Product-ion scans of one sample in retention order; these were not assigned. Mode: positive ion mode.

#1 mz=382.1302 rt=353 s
mz	Abundance
335.131	10
283.161	5
259.082	6
215.016	6
214.032	6
213.030	100
195.096	5
194.998	8
176.987	5
168.032	4
123.112	12
121.099	5
109.095	4
93.067	5
81.069	8

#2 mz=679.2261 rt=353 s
mz	Abundance
677.411	3
677.307	1
493.220	2
381.119	4
371.201	1
369.178	3
367.194	3
367.135	3
366.126	21
365.122	100
355.169	2
338.095	7
337.223	3
337.092	47
335.207	4
321.195	2
243.093	2
227.121	4

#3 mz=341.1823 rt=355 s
mz	Abundance
341.182	18
339.102	3
285.119	4
269.125	4
259.160	2
247.080	3
164.068	8
163.069	100
149.053	5
137.092	2
133.098	4
119.081	2
107.080	3
106.034	7
105.067	2
105.029	98
95.083	6
91.053	3

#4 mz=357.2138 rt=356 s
mz	Abundance
355.268	27
355.167	6
322.264	6
243.090	6
219.129	6
218.106	6
179.064	39
171.111	6
164.073	7
163.070	100
161.054	6
149.053	12
121.024	41
119.082	7
106.031	7
105.030	85
83.084	15

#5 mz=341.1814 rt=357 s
mz	Abundance
341.180	16
285.117	3
285.060	2
215.013	3
205.075	2
164.073	4
163.070	92
155.099	2
149.054	5
123.112	2
109.097	5
106.034	7
105.068	3
105.030	100
95.083	3
95.046	3
77.036	2

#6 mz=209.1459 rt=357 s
mz	Abundance
209.148	9
179.099	5
149.054	38
106.036	8
105.030	100
95.046	14
91.051	4
77.037	6

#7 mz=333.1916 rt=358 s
mz	Abundance
333.189	2
331.175	6
285.054	2
267.041	1
247.081	3
215.014	5
197.003	2
178.994	1
159.110	1
150.058	12
149.055	100
119.080	1
106.032	2
105.030	28
95.048	1

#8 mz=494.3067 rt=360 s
mz	Abundance
476.093	10
475.089	27
389.078	10
371.068	11
345.052	3
336.082	3
335.088	14
334.085	100
285.055	8
267.045	5
215.015	9
197.005	6
184.067	39
178.995	3
150.058	8
149.055	62
106.033	3
105.030	35

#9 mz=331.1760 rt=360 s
mz	Abundance
285.055	1
215.015	6
197.005	4
178.995	2
150.058	10
149.055	100
106.034	2
105.030	33
95.046	1

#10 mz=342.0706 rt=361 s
mz	Abundance
284.020	3
283.017	18
265.005	4
238.992	19
230.988	7
220.981	4
212.977	16
195.004	10
194.966	5
176.995	5
168.988	8
163.070	12
150.979	17
150.058	6
149.055	60
106.033	8
105.030	100
95.045	6

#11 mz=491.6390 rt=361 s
mz	Abundance
476.094	9
475.090	29
389.077	10
371.068	13
345.052	4
335.088	12
334.085	100
285.055	9
273.068	3
267.045	6
215.015	11
197.006	7
184.067	4
178.995	3
150.058	7
149.055	62
106.033	3
105.030	41

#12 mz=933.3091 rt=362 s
mz	Abundance
660.227	1
639.216	1
638.215	4
637.212	11
623.199	2
622.206	2
621.205	11
620.206	34
619.203	100
470.034	2
469.031	8
451.021	1

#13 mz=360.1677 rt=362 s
mz	Abundance
343.241	3
217.137	5
201.142	8
163.072	5
151.068	1
150.058	13
149.055	100
145.117	2
127.106	3
125.090	2
123.079	1
107.081	1
106.035	3
105.030	36
97.097	2
95.048	2
79.053	4
77.037	1

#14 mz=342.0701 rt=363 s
mz	Abundance
283.016	23
265.004	4
257.001	3
238.992	22
230.986	6
212.977	20
195.003	11
194.968	5
176.993	5
168.988	9
163.069	11
150.979	17
150.058	6
149.054	63
106.033	7
105.030	100
95.046	6
77.037	5

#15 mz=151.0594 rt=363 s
mz	Abundance
149.054	16
106.035	16
105.032	100
96.049	4
95.046	36
78.040	3
77.037	26

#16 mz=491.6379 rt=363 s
mz	Abundance
476.093	8
475.089	29
389.077	10
372.070	3
371.067	13
345.053	4
335.087	13
334.085	100
285.054	10
273.069	3
267.045	7
215.015	12
197.005	7
178.995	4
150.058	7
149.054	64
106.033	4
105.030	43

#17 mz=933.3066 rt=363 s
mz	Abundance
660.226	2
638.217	4
637.212	12
623.197	1
622.205	2
621.204	11
620.205	35
619.202	100
470.034	2
469.030	9
451.019	2

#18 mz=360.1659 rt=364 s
mz	Abundance
163.068	2
150.057	11
149.054	100
106.032	3
105.030	35

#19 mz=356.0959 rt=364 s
mz	Abundance
311.067	7
293.059	1
285.052	4
267.046	2
233.024	1
216.017	1
215.014	13
209.144	1
197.004	8
181.031	1
178.994	4
163.021	1
160.986	2
150.057	4
149.054	100
106.032	1
105.030	50
95.046	2

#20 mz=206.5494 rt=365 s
mz	Abundance
198.007	8
197.005	93
184.001	5
178.995	41
168.990	7
160.985	22
150.980	15
148.982	4
106.036	10
105.031	100
95.045	19
77.036	23

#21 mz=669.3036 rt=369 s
mz	Abundance
669.310	19
667.282	28
391.223	23
389.207	32
374.214	11
373.212	100
372.203	26
371.196	95
355.200	16
353.188	29
353.066	19
338.098	16
337.094	32
329.160	11
275.106	11
261.089	21
247.075	18
149.055	14

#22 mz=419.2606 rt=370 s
mz	Abundance
419.260	100
417.247	19
401.254	5
267.046	5
215.014	6
180.983	12
169.007	5
149.054	17
134.067	4
133.060	9
125.088	5
109.098	6

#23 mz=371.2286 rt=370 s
mz	Abundance
371.227	40
319.097	22
263.072	37
245.060	49
227.048	15
197.003	10
189.107	27
171.095	20
149.053	42
135.074	13
127.107	28
125.091	100
109.095	12
107.082	26
105.030	37
97.098	61
83.083	21
81.066	21

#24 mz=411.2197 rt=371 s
mz	Abundance
411.219	100
409.229	3
334.083	4
285.054	4
245.063	4
215.014	6
149.056	10
145.095	4
133.061	8
81.068	4

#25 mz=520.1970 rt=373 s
mz	Abundance
517.296	2
403.127	1
337.114	4
333.080	2
293.088	1
193.078	7
185.069	6
184.066	100
150.057	7
149.054	78
124.995	4
105.030	9
104.103	1
99.041	3
86.095	1

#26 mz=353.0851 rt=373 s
mz	Abundance
351.205	12
351.174	4
337.188	7
319.211	5
296.245	13
278.239	5
261.090	10
247.071	10
234.072	13
233.070	100
229.069	6
221.145	7
147.113	4
137.088	4
109.096	4
107.082	5
105.027	5
95.082	6

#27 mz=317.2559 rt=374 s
mz	Abundance
150.057	10
149.054	100
147.111	3
141.122	2
135.111	4
133.096	4
125.092	4
123.112	4
121.097	3
119.081	3
109.097	9
107.081	4
106.034	3
105.030	43
97.098	5
95.082	9
83.082	5
81.067	6

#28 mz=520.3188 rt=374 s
mz	Abundance
520.320	3
518.295	1
517.293	1
373.210	1
337.261	1
185.070	6
184.066	100
149.054	11
124.995	5
105.029	2
86.093	3

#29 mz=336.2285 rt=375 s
mz	Abundance
285.052	21
267.043	15
261.092	24
247.074	31
243.083	14
233.061	10
231.081	12
215.015	40
197.005	27
178.994	14
151.058	10
150.058	23
149.054	61
121.097	11
109.098	14
106.033	12
105.030	100
95.083	14

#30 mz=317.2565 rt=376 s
mz	Abundance
151.060	1
150.058	10
149.054	100
123.113	1
109.097	1
106.033	3
105.030	40
95.083	1
95.045	1
81.068	1

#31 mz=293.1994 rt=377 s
mz	Abundance
293.200	90
233.061	9
215.016	20
197.004	18
179.137	8
178.995	16
165.119	9
152.111	15
151.105	100
135.112	7
109.100	7
109.060	7
107.083	10
95.047	27
91.051	16
81.029	9
79.053	7
67.052	7

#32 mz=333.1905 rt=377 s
mz	Abundance
333.190	2
285.053	2
249.054	1
247.075	7
234.064	1
233.061	4
231.079	2
229.066	4
215.053	3
215.014	4
197.004	3
178.994	1
151.062	1
150.057	12
149.054	100
141.122	2
106.033	2
105.030	31

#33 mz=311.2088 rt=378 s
mz	Abundance
293.199	12
249.056	4
247.197	6
247.073	3
229.066	4
215.052	5
149.054	100
141.122	5
135.112	3
123.076	3
121.096	5
109.098	5
105.030	45
95.082	4
93.066	4
91.051	3
81.068	6
79.053	3

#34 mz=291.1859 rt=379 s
mz	Abundance
285.049	62
249.055	60
247.074	90
231.046	49
229.069	57
215.015	80
197.004	68
192.132	43
178.994	50
174.984	42
164.108	51
151.105	100
149.051	48
121.060	44
107.083	52
105.028	52
95.082	59
95.044	54

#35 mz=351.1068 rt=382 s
mz	Abundance
351.107	100
349.181	5
349.154	4
329.187	6
311.172	5
197.008	6
149.056	7
135.076	4
105.029	11
91.051	5

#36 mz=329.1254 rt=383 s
mz	Abundance
311.181	1
215.014	1
164.072	4
163.069	54
150.057	5
149.054	100
133.097	1
120.049	3
119.045	45
109.059	2
106.034	1
105.030	25
95.082	1
95.046	1
93.067	1
91.051	3

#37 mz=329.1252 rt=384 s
mz	Abundance
215.016	2
164.073	3
163.069	34
155.101	1
151.107	1
150.057	4
149.054	100
128.100	1
120.048	2
119.045	26
109.097	3
107.081	2
106.033	1
105.029	33
91.053	2
84.957	1
81.064	1
77.035	1

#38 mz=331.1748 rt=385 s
mz	Abundance
331.174	8
267.042	1
215.017	2
209.064	1
193.115	2
178.991	2
163.068	5
150.058	12
149.054	100
147.114	1
119.045	4
106.034	4
105.029	33
95.082	1

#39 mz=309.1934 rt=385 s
mz	Abundance
263.189	2
194.118	15
193.115	100
193.070	1
180.105	1
179.099	5
165.083	2
151.069	2
124.042	1
123.038	14
119.078	2
109.023	2
105.029	1
95.081	1
95.047	1
91.051	1
81.067	1
81.030	3

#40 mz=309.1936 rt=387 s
mz	Abundance
291.185	6
263.192	4
245.180	4
194.118	4
193.115	30
179.137	4
179.099	10
166.088	9
165.085	100
151.107	4
149.054	6
135.077	3
123.038	5
107.081	4
105.029	5
95.081	3
93.067	3
79.051	3

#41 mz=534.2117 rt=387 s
mz	Abundance
531.340	2
417.135	1
351.131	4
347.098	2
278.072	1
194.080	1
193.078	11
151.059	1
150.057	10
149.054	100
113.055	3
105.030	11

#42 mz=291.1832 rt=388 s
mz	Abundance
291.185	5
215.013	4
197.003	4
193.115	6
189.035	4
179.135	5
179.102	9
166.088	15
165.121	4
165.084	100
159.074	5
151.106	13
123.041	6
121.097	5
109.026	4
107.077	4
93.066	4
91.051	5

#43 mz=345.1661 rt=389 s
mz	Abundance
345.167	59
290.111	3
289.106	17
233.046	10
228.970	2
215.032	4
164.072	9
163.069	100
147.112	2
121.094	2
109.097	2
106.032	10
105.029	100
95.084	2
77.035	2

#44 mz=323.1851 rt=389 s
mz	Abundance
211.064	4
155.004	13
137.998	3
136.994	100
109.001	11

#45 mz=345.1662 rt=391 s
mz	Abundance
345.165	6
215.013	5
164.072	16
163.069	92
135.075	2
135.037	2
106.033	12
105.029	100
95.047	3

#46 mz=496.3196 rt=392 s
mz	Abundance
496.319	17
494.546	1
479.313	2
478.309	5
314.266	1
313.260	5
261.102	1
258.100	3
186.071	1
185.069	7
184.066	100
124.994	5
105.107	2
104.103	21
86.094	4

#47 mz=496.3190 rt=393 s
mz	Abundance
496.318	12
494.545	2
493.243	2
478.308	3
461.302	2
443.294	1
313.259	7
285.054	2
283.080	1
261.099	2
258.099	3
186.068	1
185.068	4
184.066	100
149.052	2
124.994	5
104.103	20
86.093	4

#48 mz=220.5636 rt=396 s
mz	Abundance
219.010	4
216.016	9
215.014	89
212.976	4
209.017	4
198.010	5
197.004	72
182.967	4
178.993	49
178.955	3
168.988	19
160.984	25
150.977	47
148.983	10
106.035	6
105.030	100
95.044	15
77.036	17

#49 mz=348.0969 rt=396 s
mz	Abundance
233.026	6
216.015	6
215.014	42
197.004	19
178.995	13
165.072	7
164.073	10
163.067	21
160.988	4
150.055	4
149.053	26
136.047	23
124.106	5
123.112	4
107.035	6
106.032	25
105.029	100

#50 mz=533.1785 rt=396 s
mz	Abundance
531.339	5
522.130	4
521.124	12
505.122	6
504.119	30
503.116	100
399.094	12
363.117	11
362.113	79
359.066	5
341.054	3
215.013	13
197.004	8
178.994	5
164.071	8
163.069	74
106.033	8
105.029	100

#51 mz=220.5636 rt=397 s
mz	Abundance
216.018	9
215.014	100
212.978	4
200.981	6
199.007	4
197.004	68
178.994	35
168.986	26
160.984	16
151.980	4
150.977	40
130.974	4
116.994	4
105.029	91
105.004	4
96.049	5
95.044	15
77.037	19

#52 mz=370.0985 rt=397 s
mz	Abundance
368.129	3
367.118	5
254.009	4
253.005	21
212.977	4
209.018	14
164.993	3
164.071	6
163.068	43
150.978	5
149.053	6
148.984	5
106.032	13
105.030	100
95.045	5

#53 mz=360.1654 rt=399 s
mz	Abundance
282.267	3
264.259	2
245.057	2
215.013	5
197.002	3
164.071	11
163.069	100
106.033	8
105.029	81
81.067	2

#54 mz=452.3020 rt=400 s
mz	Abundance
450.234	8
449.231	17
318.185	6
317.183	25
295.057	7
261.120	6
255.145	10
217.098	20
173.074	15
163.126	42
157.080	20
156.068	8
155.064	100
149.053	7
145.117	28
111.039	10
105.028	7
89.056	17

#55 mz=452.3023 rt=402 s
mz	Abundance
317.183	20
311.032	11
295.063	18
261.125	7
217.097	13
215.012	12
173.072	16
163.125	33
157.079	23
156.066	8
155.064	100
149.054	17
145.117	20
111.040	13
107.066	10
105.029	26
101.091	9
89.056	17

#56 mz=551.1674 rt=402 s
mz	Abundance
193.078	6
163.069	2
150.057	10
149.054	100
106.032	1
105.029	10

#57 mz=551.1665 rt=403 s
mz	Abundance
548.351	2
333.078	1
193.078	6
163.068	3
150.057	11
149.053	100
106.033	1
105.029	12

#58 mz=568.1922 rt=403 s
mz	Abundance
565.347	2
565.308	2
565.271	2
453.324	1
451.119	2
385.111	1
381.078	4
340.245	3
233.068	3
227.166	3
199.172	2
194.079	1
193.078	10
163.070	1
150.056	9
149.053	100
105.029	12

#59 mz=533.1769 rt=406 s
mz	Abundance
522.127	10
521.125	30
505.120	5
504.118	22
503.115	76
400.097	11
399.093	53
381.085	13
363.114	10
362.112	74
301.096	28
215.013	14
197.003	8
164.072	12
163.068	100
149.053	5
106.032	7
105.029	88

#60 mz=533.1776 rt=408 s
mz	Abundance
522.127	8
521.124	25
504.118	25
503.114	82
400.097	12
399.093	52
381.084	12
363.114	9
362.112	72
319.033	8
301.096	28
215.013	13
197.003	7
164.072	13
163.068	100
149.053	9
106.033	7
105.029	84

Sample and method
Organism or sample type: Homo sapiens
Acquired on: maXis
Preparation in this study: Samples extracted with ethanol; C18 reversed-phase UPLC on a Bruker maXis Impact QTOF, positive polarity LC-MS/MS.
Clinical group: healthy late preterm infant
Method: C18 RP-UPLC maXis Impact positive mode
Material: oral cavity swab
